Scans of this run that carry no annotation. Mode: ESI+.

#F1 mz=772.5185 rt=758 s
Product m/z | rel. int. (%)
110.055 | 100
109.059 | 41
184.061 | 37
226.943 | 18
216.912 | 17
606.893 | 12
317.974 | 11
111.079 | 11
413.955 | 11
113.113 | 10
165.917 | 10
176.049 | 10
86.073 | 10
163.999 | 10
125.075 | 10
135.105 | 10
215.113 | 10
551.363 | 9

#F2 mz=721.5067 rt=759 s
Product m/z | rel. int. (%)
685.435 | 100
551.320 | 56
184.059 | 43
607.382 | 35
120.947 | 25
495.260 | 21
719.394 | 18
185.067 | 17
190.008 | 14
299.963 | 14
107.066 | 14
176.065 | 14
607.468 | 14
686.450 | 14
163.997 | 14
496.268 | 14
300.193 | 13
589.692 | 13

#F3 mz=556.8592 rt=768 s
Product m/z | rel. int. (%)
158.950 | 100
226.940 | 96
162.985 | 64
216.914 | 59
310.913 | 44
464.529 | 44
133.086 | 39
282.065 | 38
516.506 | 38
535.561 | 38
157.855 | 37
240.993 | 37
337.068 | 37
196.865 | 35
205.111 | 35
239.136 | 35
254.044 | 35
426.941 | 35

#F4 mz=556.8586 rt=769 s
Product m/z | rel. int. (%)
216.911 | 100
516.508 | 97
218.910 | 80
226.940 | 73
554.588 | 57
375.902 | 56
284.903 | 52
233.014 | 48
222.133 | 47
264.815 | 47
227.943 | 46
158.963 | 44
159.105 | 44
293.160 | 42
362.911 | 42
242.273 | 41
255.215 | 41
289.026 | 41

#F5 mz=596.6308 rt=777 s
Product m/z | rel. int. (%)
492.546 | 100
282.309 | 72
310.305 | 49
254.278 | 44
328.337 | 42
493.551 | 40
327.322 | 28
311.307 | 27
158.947 | 23
495.570 | 22
329.328 | 21
510.558 | 21
90.960 | 17
309.322 | 17
285.287 | 17
596.633 | 17
219.916 | 16
87.027 | 15

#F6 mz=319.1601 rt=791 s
Product m/z | rel. int. (%)
319.160 | 100
238.104 | 27
213.105 | 26
237.105 | 24
278.130 | 18
212.096 | 14
184.869 | 10
219.129 | 9
252.124 | 9
261.099 | 9
173.081 | 9
278.165 | 9
214.103 | 8
279.141 | 8
90.049 | 8
135.955 | 8
186.085 | 8
199.120 | 7

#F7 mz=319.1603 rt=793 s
Product m/z | rel. int. (%)
319.159 | 100
213.103 | 66
212.096 | 21
302.137 | 17
263.121 | 16
238.100 | 16
278.138 | 15
237.104 | 13
246.147 | 12
222.076 | 12
146.081 | 11
236.095 | 11
252.121 | 10
220.084 | 10
238.134 | 10
214.097 | 10
249.109 | 10
215.086 | 10

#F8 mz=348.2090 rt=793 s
Product m/z | rel. int. (%)
230.130 | 100
148.076 | 84
206.131 | 67
248.140 | 61
165.102 | 57
207.118 | 51
189.101 | 41
249.148 | 34
191.078 | 30
125.068 | 21
242.085 | 20
184.883 | 19
107.043 | 18
207.161 | 18
287.072 | 18
151.112 | 18
166.081 | 18
199.086 | 18

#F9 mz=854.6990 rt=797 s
Product m/z | rel. int. (%)
184.062 | 100
226.943 | 15
854.703 | 14
158.948 | 6
577.517 | 5
125.135 | 5
420.883 | 5
227.945 | 5
294.936 | 5
579.530 | 4
284.011 | 4
798.776 | 4
104.093 | 4
115.060 | 4
184.022 | 4
232.884 | 4
345.788 | 4
576.495 | 4

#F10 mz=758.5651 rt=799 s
Product m/z | rel. int. (%)
184.062 | 100
146.969 | 19
185.064 | 15
272.974 | 10
76.006 | 10
168.072 | 9
494.209 | 9
615.582 | 9
647.421 | 9
255.078 | 8
107.146 | 8
226.940 | 8
245.246 | 8
376.021 | 8
484.736 | 8
126.048 | 8
323.921 | 8
554.757 | 8

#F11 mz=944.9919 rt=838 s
Product m/z | rel. int. (%)
740.678 | 100
944.988 | 77
808.056 | 64
754.735 | 55
643.598 | 53
381.010 | 51
153.049 | 49
571.703 | 49
646.719 | 49
234.112 | 46
778.700 | 46
591.696 | 43
771.715 | 43
163.035 | 42
819.779 | 42
531.974 | 41
672.011 | 41
716.831 | 41

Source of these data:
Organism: Homo sapiens
Acquired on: maXis
Study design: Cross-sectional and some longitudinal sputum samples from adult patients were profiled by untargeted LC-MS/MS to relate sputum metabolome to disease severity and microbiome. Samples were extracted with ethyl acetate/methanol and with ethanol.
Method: C18 reversed-phase, positive ESI, maXis qTOF
Material: sputum
Dataset: Cross Sectional CF Sputum Samples
Accession: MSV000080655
